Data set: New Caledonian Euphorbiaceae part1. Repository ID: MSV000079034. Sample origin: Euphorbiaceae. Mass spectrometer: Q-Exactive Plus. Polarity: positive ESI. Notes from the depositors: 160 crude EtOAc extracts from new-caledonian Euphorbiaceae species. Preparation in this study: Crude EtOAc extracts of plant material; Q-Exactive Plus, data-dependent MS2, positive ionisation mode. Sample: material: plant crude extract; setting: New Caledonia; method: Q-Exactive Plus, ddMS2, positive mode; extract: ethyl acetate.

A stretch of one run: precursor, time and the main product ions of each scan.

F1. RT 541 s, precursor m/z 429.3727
Ion m/z	57.071	71.086	85.102	149.096	163.112	165.091	166.094	177.091	191.106	205.122
Relative	168	137	79	103	88	1000	67	124	171	115

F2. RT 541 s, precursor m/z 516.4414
Ion m/z	61.029	81.070	93.070	95.086	103.039	107.086	109.101	135.117	217.159	471.383
Relative	335	298	255	727	1000	357	685	275	558	292

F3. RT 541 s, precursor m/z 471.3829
Ion m/z	69.071	95.086	107.086	109.102	111.117	121.101	135.117	147.117	149.133	167.143
Relative	974	1000	574	503	904	714	607	562	478	765

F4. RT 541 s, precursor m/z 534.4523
Ion m/z	69.071	95.086	111.117	115.075	121.102	135.117	149.133	167.143	191.180	209.190
Relative	448	691	456	490	390	409	401	1000	503	786

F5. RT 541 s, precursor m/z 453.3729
Ion m/z	63.923	81.070	95.086	107.086	109.101	121.101	133.101	151.148	229.195	241.195
Relative	463	511	1000	585	867	500	495	542	454	474

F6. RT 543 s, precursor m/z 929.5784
Ion m/z	531.240	548.241	549.250	550.253	591.260	592.264	608.263	609.270	610.274	651.281
Relative	133	87	552	112	341	93	442	1000	209	92

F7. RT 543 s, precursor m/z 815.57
Ion m/z	448.220	461.233	462.236	463.239	507.283	508.281	534.262	535.269	536.273	537.276
Relative	45	42	90	36	46	86	112	685	1000	314

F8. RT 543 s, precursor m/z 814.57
Ion m/z	447.216	448.220	461.233	462.237	507.278	508.278	534.262	535.269	536.273	537.276
Relative	54	21	82	56	81	47	239	1000	511	54

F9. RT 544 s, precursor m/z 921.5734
Ion m/z	519.238	537.249	549.249	565.244	566.247	583.254	593.239	594.242	625.265	643.275
Relative	172	310	250	1000	186	274	511	122	426	191

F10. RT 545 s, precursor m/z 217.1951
Ion m/z	95.086	107.086	109.101	121.101	123.117	133.101	135.117	147.117	161.132	217.195
Relative	605	458	713	635	279	278	328	671	565	1000

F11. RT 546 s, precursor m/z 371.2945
Ion m/z	81.070	95.086	107.086	109.101	119.086	121.101	133.101	147.117	175.148	189.164
Relative	329	533	535	882	528	719	480	348	563	1000

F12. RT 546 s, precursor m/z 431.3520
Ion m/z	57.071	69.070	71.086	85.102	151.075	165.055	165.091	166.094	167.070	193.086
Relative	355	140	271	154	366	123	399	124	1000	147

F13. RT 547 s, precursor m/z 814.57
Ion m/z	447.217	448.220	461.233	462.237	507.278	508.280	534.263	535.270	536.274	537.276
Relative	42	29	68	54	91	39	242	1000	503	45

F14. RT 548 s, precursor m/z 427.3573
Ion m/z	55.055	69.070	81.070	83.086	95.086	97.101	109.101	123.117	165.091	205.122
Relative	92	324	140	161	176	95	179	111	1000	119

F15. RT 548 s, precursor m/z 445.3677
Ion m/z	57.071	69.070	71.086	81.070	83.086	95.086	109.101	123.117	139.075	165.091
Relative	654	1000	490	649	708	932	635	490	723	594

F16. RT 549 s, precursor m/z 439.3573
Ion m/z	69.070	95.086	109.101	123.117	133.101	229.195	269.226	283.242	341.248	425.341
Relative	444	663	772	418	401	1000	622	524	681	555

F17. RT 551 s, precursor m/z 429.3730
Ion m/z	57.071	71.086	85.102	149.096	163.112	165.091	166.094	177.091	191.106	205.122
Relative	171	148	75	102	164	1000	80	122	140	127

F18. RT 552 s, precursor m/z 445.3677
Ion m/z	57.071	69.071	71.086	81.070	83.086	97.102	151.075	165.091	177.091	203.107
Relative	540	652	332	358	446	345	759	1000	323	719

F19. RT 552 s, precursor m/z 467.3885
Ion m/z	63.969	81.070	95.086	107.086	109.101	121.101	135.117	189.164	315.196	453.335
Relative	521	527	947	529	1000	748	665	499	674	581

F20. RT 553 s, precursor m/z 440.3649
Ion m/z	95.086	107.086	109.102	237.185	287.200	288.204	297.221	425.342	426.345	440.365
Relative	83	43	48	38	1000	131	70	299	48	55

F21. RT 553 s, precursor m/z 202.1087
Ion m/z	79.030	93.045	119.060	120.056	134.071	159.117	161.082	162.086	179.093	202.109
Relative	37	55	25	153	32	27	1000	47	43	112

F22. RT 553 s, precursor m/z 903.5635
Ion m/z	494.268	503.245	507.238	521.255	537.251	538.263	565.245	566.249	581.276	582.278
Relative	172	396	138	279	125	131	427	125	1000	214

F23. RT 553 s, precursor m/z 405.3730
Ion m/z	57.071	71.086	93.070	95.086	111.081	139.075	153.091	167.107	181.122	405.373
Relative	276	274	604	534	472	1000	558	397	350	388

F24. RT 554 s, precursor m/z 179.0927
Ion m/z	56.014	68.050	95.061	97.040	110.071	136.087	137.082	138.103	162.103	179.094
Relative	231	56	207	183	65	101	1000	101	71	134

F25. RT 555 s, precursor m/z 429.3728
Ion m/z	57.071	71.086	85.102	95.086	149.096	163.111	165.091	177.091	191.106	205.122
Relative	215	156	77	70	138	177	1000	138	147	152

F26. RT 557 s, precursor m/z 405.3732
Ion m/z	57.071	71.086	93.070	95.086	111.081	139.075	153.091	167.107	181.122	405.373
Relative	284	282	571	437	340	1000	483	374	303	368

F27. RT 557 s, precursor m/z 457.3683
Ion m/z	81.070	95.086	109.101	199.148	201.164	213.163	217.159	225.185	231.174	457.368
Relative	179	216	202	173	156	143	885	224	376	1000

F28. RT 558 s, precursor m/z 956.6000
Ion m/z	547.234	548.239	549.249	550.253	607.255	608.261	609.269	610.274	617.276	618.280
Relative	169	188	529	231	380	647	1000	450	258	199

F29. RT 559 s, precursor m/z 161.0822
Ion m/z	68.050	79.030	80.037	93.045	119.086	120.056	121.064	134.071	138.067	161.082
Relative	155	212	106	255	71	651	600	211	74	1000

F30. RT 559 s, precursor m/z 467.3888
Ion m/z	63.962	69.070	81.070	95.086	107.086	109.101	121.101	123.117	135.117	189.163
Relative	324	446	624	764	416	1000	471	350	395	431

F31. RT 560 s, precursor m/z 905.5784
Ion m/z	493.223	507.239	566.248	567.260	568.263	595.255	596.258	626.273	627.281	628.285
Relative	75	58	43	917	193	186	55	286	1000	214

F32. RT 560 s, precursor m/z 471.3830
Ion m/z	81.070	95.086	107.086	109.101	121.101	123.117	149.132	151.075	163.148	207.101
Relative	382	660	437	1000	574	441	427	337	463	354

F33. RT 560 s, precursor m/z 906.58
Ion m/z	493.223	494.228	567.260	568.263	595.255	596.258	626.273	627.280	628.284	629.286
Relative	72	68	909	504	188	113	240	1000	542	72

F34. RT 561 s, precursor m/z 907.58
Ion m/z	494.227	567.260	568.263	569.266	595.255	596.258	626.274	627.279	628.284	629.287
Relative	83	495	877	270	94	182	114	631	1000	333

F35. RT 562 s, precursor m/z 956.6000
Ion m/z	547.235	548.240	549.250	550.254	607.257	608.262	609.270	610.275	617.277	618.279
Relative	168	200	595	292	367	656	1000	476	255	163

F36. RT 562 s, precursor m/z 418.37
Ion m/z	57.071	150.068	151.076	152.079	153.080	177.091	178.095	191.107	192.110	418.374
Relative	65	773	1000	593	104	56	57	350	293	110

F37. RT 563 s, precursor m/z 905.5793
Ion m/z	493.220	538.255	539.262	566.250	567.260	568.264	595.255	626.273	627.281	628.284
Relative	78	65	60	74	960	206	179	273	1000	208

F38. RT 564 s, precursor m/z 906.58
Ion m/z	493.223	539.260	566.251	567.260	568.263	595.255	596.259	626.273	627.280	628.284
Relative	75	74	66	974	513	215	114	254	1000	555

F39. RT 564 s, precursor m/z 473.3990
Ion m/z	95.086	107.086	109.101	121.101	123.117	133.101	147.117	189.164	191.179	203.179
Relative	979	544	1000	557	507	486	489	527	512	558

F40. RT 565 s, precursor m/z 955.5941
Ion m/z	531.240	547.234	548.242	549.249	550.253	607.255	608.262	609.270	610.273	617.275
Relative	148	216	148	687	127	468	625	1000	173	300

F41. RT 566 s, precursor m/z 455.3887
Ion m/z	69.070	81.070	95.086	107.086	109.101	121.101	123.117	133.101	135.117	147.117
Relative	325	302	910	418	1000	499	370	292	324	304

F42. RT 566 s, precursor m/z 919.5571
Ion m/z	535.234	563.228	581.240	582.243	593.240	594.245	595.255	623.251	641.260	642.264
Relative	234	277	1000	234	450	123	197	424	684	150

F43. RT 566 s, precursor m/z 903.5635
Ion m/z	493.262	503.244	504.248	521.255	537.250	538.257	539.261	547.234	565.245	566.248
Relative	140	679	162	376	670	1000	162	211	685	186

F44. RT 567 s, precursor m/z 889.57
Ion m/z	486.238	504.246	516.247	531.238	532.241	533.245	550.252	559.233	560.236	592.262
Relative	268	333	347	558	1000	331	272	295	552	326

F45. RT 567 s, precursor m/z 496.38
Ion m/z	89.060	95.085	120.852	257.951	261.181	278.177	477.370	478.373	479.375	496.383
Relative	102	25	24	23	93	24	1000	637	88	678

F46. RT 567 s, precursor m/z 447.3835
Ion m/z	57.071	69.071	71.086	107.086	135.080	163.075	165.091	166.094	181.086	205.123
Relative	86	52	59	89	465	352	1000	68	101	51

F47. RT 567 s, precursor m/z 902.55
Ion m/z	465.229	493.261	503.245	521.255	537.250	538.258	547.234	565.245	581.276	607.255
Relative	133	187	953	501	854	1000	244	877	111	150

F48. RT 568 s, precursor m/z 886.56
Ion m/z	485.234	503.244	515.244	521.259	531.239	547.233	549.249	559.234	591.260	609.270
Relative	228	374	321	118	1000	121	258	536	327	129

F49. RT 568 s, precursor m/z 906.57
Ion m/z	503.244	504.248	505.252	522.258	523.263	538.255	539.259	540.264	566.249	567.253
Relative	242	519	417	292	261	706	1000	614	431	553

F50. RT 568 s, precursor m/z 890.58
Ion m/z	504.249	516.248	517.252	531.240	532.243	533.247	560.238	561.241	592.264	593.268
Relative	366	396	331	359	966	1000	562	560	329	329

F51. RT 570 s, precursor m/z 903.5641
Ion m/z	493.262	503.244	504.248	521.255	537.249	538.257	539.260	547.234	565.244	566.248
Relative	168	708	198	408	687	1000	172	214	726	218

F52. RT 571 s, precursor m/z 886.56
Ion m/z	485.234	503.244	515.244	521.260	531.239	547.234	549.250	559.234	591.260	609.270
Relative	228	396	330	114	1000	141	254	542	345	138

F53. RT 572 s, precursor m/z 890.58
Ion m/z	504.247	505.251	516.247	517.251	531.239	532.242	533.245	560.237	561.240	593.266
Relative	362	308	380	322	368	1000	972	492	521	358

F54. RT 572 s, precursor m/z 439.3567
Ion m/z	69.070	95.086	109.101	121.101	123.117	133.101	229.195	269.226	283.241	341.247
Relative	379	689	714	434	425	400	1000	569	476	836

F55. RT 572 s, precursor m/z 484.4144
Ion m/z	95.086	109.101	121.101	123.117	159.117	229.195	230.199	243.211	467.388	484.416
Relative	103	134	81	99	86	620	87	139	218	1000

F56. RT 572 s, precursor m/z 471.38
Ion m/z	57.071	69.070	71.086	165.091	175.075	177.091	189.091	203.107	206.094	207.101
Relative	298	228	218	1000	208	320	310	376	217	820

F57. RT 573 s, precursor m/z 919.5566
Ion m/z	503.248	517.228	519.246	535.236	536.240	547.236	552.274	563.228	607.256	641.261
Relative	612	465	520	536	531	1000	605	556	593	558

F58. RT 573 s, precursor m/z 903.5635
Ion m/z	493.263	503.245	504.249	521.257	537.251	538.258	539.262	547.235	565.246	566.250
Relative	156	699	174	397	729	1000	155	233	699	187

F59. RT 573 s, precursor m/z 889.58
Ion m/z	486.240	504.249	516.249	531.240	532.243	533.247	550.254	559.235	560.238	592.265
Relative	245	318	325	572	1000	307	276	287	539	327

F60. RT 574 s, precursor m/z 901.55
Ion m/z	491.202	499.214	501.230	503.251	517.226	519.242	529.225	563.230	564.235	565.246
Relative	394	282	386	880	360	611	503	465	296	1000

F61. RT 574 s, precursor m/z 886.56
Ion m/z	475.211	485.235	503.245	515.245	521.261	531.240	549.251	559.235	591.261	609.272
Relative	92	212	352	327	107	1000	249	543	344	139

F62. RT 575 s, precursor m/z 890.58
Ion m/z	504.247	516.246	517.250	531.238	532.241	533.245	560.236	561.239	592.262	593.265
Relative	381	391	322	392	1000	971	500	554	308	361

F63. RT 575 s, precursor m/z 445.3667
Ion m/z	57.070	69.070	71.086	81.070	83.086	95.086	97.101	137.059	139.075	151.075
Relative	1000	839	682	407	715	359	573	855	596	454

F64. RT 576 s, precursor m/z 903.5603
Ion m/z	503.244	504.247	521.255	522.258	537.250	538.256	539.260	547.234	565.245	566.248
Relative	589	336	353	181	583	1000	419	220	615	404

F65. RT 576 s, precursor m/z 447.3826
Ion m/z	57.071	69.070	71.086	83.086	97.101	135.080	163.075	163.112	165.091	177.091
Relative	234	169	169	121	116	222	133	107	1000	113

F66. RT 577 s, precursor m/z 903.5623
Ion m/z	503.244	504.250	521.255	537.250	538.256	539.260	547.234	565.245	566.250	607.254
Relative	669	140	382	702	1000	173	312	772	210	202

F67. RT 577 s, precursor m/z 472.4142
Ion m/z	57.070	69.070	71.086	83.086	97.101	149.096	164.107	165.091	194.117	206.117
Relative	147	175	158	149	102	234	412	1000	689	704

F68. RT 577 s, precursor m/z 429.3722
Ion m/z	57.071	71.086	95.086	149.096	163.111	165.091	166.094	177.091	191.107	205.122
Relative	197	167	81	105	178	1000	64	153	135	131

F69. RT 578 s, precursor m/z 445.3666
Ion m/z	57.071	69.070	71.086	81.070	83.086	85.102	97.101	137.060	139.075	151.075
Relative	989	1000	659	371	744	396	514	942	745	488

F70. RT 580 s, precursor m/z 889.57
Ion m/z	486.240	504.248	516.248	531.239	532.243	533.246	550.253	559.235	560.237	592.264
Relative	222	333	308	538	1000	309	252	267	564	313

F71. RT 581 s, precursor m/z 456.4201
Ion m/z	81.070	95.086	109.102	123.117	195.174	229.195	231.211	243.210	439.394	456.421
Relative	99	98	89	58	55	357	104	133	184	1000

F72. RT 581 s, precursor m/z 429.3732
Ion m/z	57.071	71.086	85.102	149.096	163.112	164.083	165.091	177.091	191.107	205.122
Relative	173	133	77	99	140	93	1000	130	127	116

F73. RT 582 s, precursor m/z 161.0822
Ion m/z	68.050	79.030	80.037	93.045	105.070	119.061	120.056	121.064	134.071	161.082
Relative	166	234	159	245	70	78	659	591	219	1000

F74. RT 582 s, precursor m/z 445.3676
Ion m/z	57.071	69.070	71.086	81.070	83.086	95.086	97.102	137.060	139.075	151.075
Relative	904	1000	685	462	665	474	633	708	767	400

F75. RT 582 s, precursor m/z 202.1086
Ion m/z	79.030	93.045	119.060	120.056	121.064	134.072	161.082	162.087	179.092	202.109
Relative	44	58	35	160	37	39	1000	60	49	106

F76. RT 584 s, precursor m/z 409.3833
Ion m/z	69.070	81.070	95.086	107.086	109.101	121.101	123.117	135.117	137.133	149.132
Relative	438	566	1000	375	788	456	426	397	439	444

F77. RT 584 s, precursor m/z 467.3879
Ion m/z	67.055	81.070	95.086	107.085	109.101	121.102	123.117	135.117	147.116	189.164
Relative	194	164	217	159	1000	155	118	168	117	137

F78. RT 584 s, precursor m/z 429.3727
Ion m/z	57.071	71.086	85.102	149.096	163.112	164.083	165.091	177.091	191.106	205.122
Relative	168	132	74	92	155	100	1000	134	122	130

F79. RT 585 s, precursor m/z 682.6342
Ion m/z	60.045	67.055	69.070	81.070	83.086	93.070	95.086	262.253	280.263	298.274
Relative	1000	130	121	189	111	108	174	573	411	149

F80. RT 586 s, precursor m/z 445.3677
Ion m/z	57.071	69.070	71.086	81.070	83.086	93.070	95.086	97.102	107.086	139.075
Relative	654	912	390	588	601	360	593	503	356	1000

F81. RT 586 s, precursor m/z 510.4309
Ion m/z	63.996	95.086	107.086	109.101	135.117	147.116	152.143	189.163	191.179	510.431
Relative	84	110	93	115	183	64	60	96	125	1000

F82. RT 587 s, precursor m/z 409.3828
Ion m/z	69.070	81.070	95.086	107.086	109.101	121.101	123.117	135.117	137.132	149.132
Relative	454	629	1000	381	819	430	383	395	438	482

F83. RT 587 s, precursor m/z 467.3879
Ion m/z	67.055	69.070	81.071	95.086	107.086	109.101	121.101	135.117	161.133	191.180
Relative	168	164	292	312	163	1000	197	210	121	133

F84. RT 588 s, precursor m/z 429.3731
Ion m/z	57.071	71.086	85.102	149.096	163.112	164.083	165.091	177.091	191.106	205.122
Relative	178	133	81	104	149	114	1000	124	141	135

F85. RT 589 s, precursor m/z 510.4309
Ion m/z	67.055	81.070	95.086	107.086	109.101	135.117	175.148	191.179	482.402	510.431
Relative	30	36	44	44	155	62	29	68	31	1000

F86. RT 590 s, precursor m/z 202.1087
Ion m/z	79.029	93.045	119.061	120.056	121.064	134.071	161.082	162.087	179.092	202.109
Relative	50	60	36	163	44	43	1000	46	64	130

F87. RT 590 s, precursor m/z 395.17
Ion m/z	57.070	81.070	95.086	98.097	99.100	145.101	159.117	182.154	311.117	312.119
Relative	44	49	39	1000	39	36	40	157	520	75

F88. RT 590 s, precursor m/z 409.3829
Ion m/z	69.070	81.070	95.086	107.086	109.101	121.101	135.117	137.132	147.117	149.132
Relative	414	707	1000	396	894	431	386	447	392	424

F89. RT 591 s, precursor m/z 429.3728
Ion m/z	57.071	71.086	85.102	149.096	163.112	164.083	165.091	177.091	191.107	205.122
Relative	174	124	77	93	143	95	1000	128	110	130

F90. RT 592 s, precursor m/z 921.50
Ion m/z	510.154	511.159	538.147	567.188	583.183	584.185	611.178	612.180	643.204	644.207
Relative	257	293	224	160	974	300	1000	278	510	163

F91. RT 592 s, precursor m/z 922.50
Ion m/z	511.158	538.145	567.187	583.182	584.185	585.190	611.177	612.180	643.203	644.206
Relative	512	280	635	1000	866	406	935	774	497	490

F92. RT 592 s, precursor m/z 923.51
Ion m/z	511.155	512.159	567.187	568.191	584.185	585.189	612.179	613.179	644.207	645.207
Relative	256	256	1000	306	480	700	498	465	260	265

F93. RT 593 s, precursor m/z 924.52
Ion m/z	329.172	539.196	567.187	568.190	569.189	585.190	586.195	613.181	614.182	645.208
Relative	189	250	1000	730	309	625	426	465	230	243

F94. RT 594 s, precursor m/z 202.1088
Ion m/z	79.029	93.045	119.061	120.056	121.064	134.071	161.082	162.087	179.092	202.108
Relative	54	59	39	154	42	41	1000	55	59	123

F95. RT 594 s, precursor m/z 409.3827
Ion m/z	69.070	81.070	95.086	107.086	109.101	121.101	123.117	135.117	137.132	149.132
Relative	134	605	1000	231	489	265	241	240	868	193

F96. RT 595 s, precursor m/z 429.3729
Ion m/z	57.071	71.086	85.102	149.096	163.112	164.083	165.091	177.091	191.107	205.122
Relative	172	135	88	100	133	83	1000	124	139	139

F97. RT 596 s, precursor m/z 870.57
Ion m/z	459.217	460.225	461.232	492.252	519.239	531.239	532.246	533.255	592.268	593.276
Relative	149	65	31	36	77	46	41	1000	363	978

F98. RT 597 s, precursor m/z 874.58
Ion m/z	460.222	461.226	533.255	534.258	535.261	536.264	593.273	594.278	595.282	596.285
Relative	121	138	306	840	868	185	388	1000	984	240

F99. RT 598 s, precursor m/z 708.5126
Ion m/z	57.071	383.142	384.145	439.204	440.208	495.267	496.271	497.273	551.329	552.333
Relative	58	110	23	464	123	1000	298	37	118	41

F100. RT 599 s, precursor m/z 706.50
Ion m/z	57.071	327.077	383.141	439.204	440.209	495.266	496.270	551.330
Relative	65	18	108	456	52	1000	170	121
